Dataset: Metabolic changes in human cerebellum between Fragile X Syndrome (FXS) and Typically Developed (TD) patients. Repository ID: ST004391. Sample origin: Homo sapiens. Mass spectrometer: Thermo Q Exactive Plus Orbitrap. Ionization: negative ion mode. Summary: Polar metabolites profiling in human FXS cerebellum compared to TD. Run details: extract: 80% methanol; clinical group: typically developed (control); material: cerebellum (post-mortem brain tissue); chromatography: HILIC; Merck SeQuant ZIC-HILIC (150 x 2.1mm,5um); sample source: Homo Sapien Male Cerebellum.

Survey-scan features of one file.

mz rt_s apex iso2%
184.970 522 3.0e5 -
102.055 523 2.7e6 -
349.019 523 4.7e5 -
146.045 524 4.5e7 1
214.048 524 5.0e6 -
313.974 524 1.1e6 3
94.979 524 9.0e5 -
128.034 526 3.6e6 -
174.031 526 8.3e5 -
112.039 526 3.8e5 -
116.927 527 1.7e6 -
94.979 527 8.5e5 -
106.040 527 5.2e5 -
271.972 527 3.1e5 -
174.040 529 1.4e8 1
273.966 529 5.5e6 -
130.050 529 4.9e6 -
114.018 529 1.0e6 -
343.076 529 3.1e5 2
156.029 530 6.1e5 -
175.037 530 5.6e5 -
371.071 530 3.7e5 2
335.003 530 3.4e5 37
89.023 532 8.2e5 -
274.967 532 5.7e5 -
131.081 532 4.1e5 -
96.968 532 3.7e5 -
174.016 532 3.1e5 -
88.039 533 1.5e6 -
174.087 533 5.6e5 -
115.002 533 5.1e5 -
244.059 533 3.9e5 -
182.058 533 2.8e5 -
133.032 534 7.0e5 -
128.034 536 1.0e6 -
115.075 536 6.1e5 -
143.107 536 3.6e5 -
206.958 536 2.9e5 -
320.988 536 5.2e5 37
132.029 537 1.6e7 -
106.040 537 2.0e6 -
205.960 537 1.6e6 39
93.033 537 1.4e6 -
109.040 537 5.4e5 -
145.051 537 4.4e5 -
83.024 537 3.2e5 -
239.115 539 2.4e6 1
231.955 539 1.5e6 -
287.050 539 2.9e5 -
143.975 540 6.2e5 -
117.928 540 3.8e5 -
171.006 542 2.4e6 2
270.932 542 9.4e5 -
106.040 542 6.5e5 -
339.040 542 4.6e5 3
80.964 542 2.7e5 -
94.979 545 9.0e5 -
273.038 546 5.3e5 2
89.023 549 7.2e5 -
117.927 552 5.5e5 -
134.894 553 4.9e5 -
117.018 555 4.1e6 1
147.029 555 8.9e5 -
166.053 555 4.8e5 -
258.039 557 2.8e5 -
114.933 559 2.5e5 -
239.016 568 5.6e5 10
80.964 568 2.7e5 -
106.040 571 7.9e5 -
143.107 571 3.8e5 -
109.040 571 2.8e5 -
107.035 571 2.8e5 -
140.011 572 2.0e6 1
117.927 572 5.0e5 -
194.905 575 1.6e6 -
195.905 575 2.7e5 -
78.958 577 8.3e5 -
432.985 580 3.8e5 -
93.033 581 1.3e6 -
296.820 581 9.7e5 5
96.968 583 8.3e6 -
78.958 584 2.3e6 -
292.924 584 6.4e5 -
196.894 586 1.8e7 -
96.968 586 9.8e6 -
194.946 586 4.7e6 -
333.060 586 4.4e6 2
178.884 586 2.6e6 -
176.935 586 2.2e6 -
197.894 586 2.0e6 2
93.033 586 1.4e6 -
194.900 586 9.2e5 -
129.091 586 8.2e5 -
198.893 586 5.3e5 -
179.884 586 3.2e5 -
254.913 586 3.0e5 -
423.162 586 2.8e5 -
216.928 586 2.7e5 -
179.055 587 9.6e6 1
161.045 587 3.9e5 -
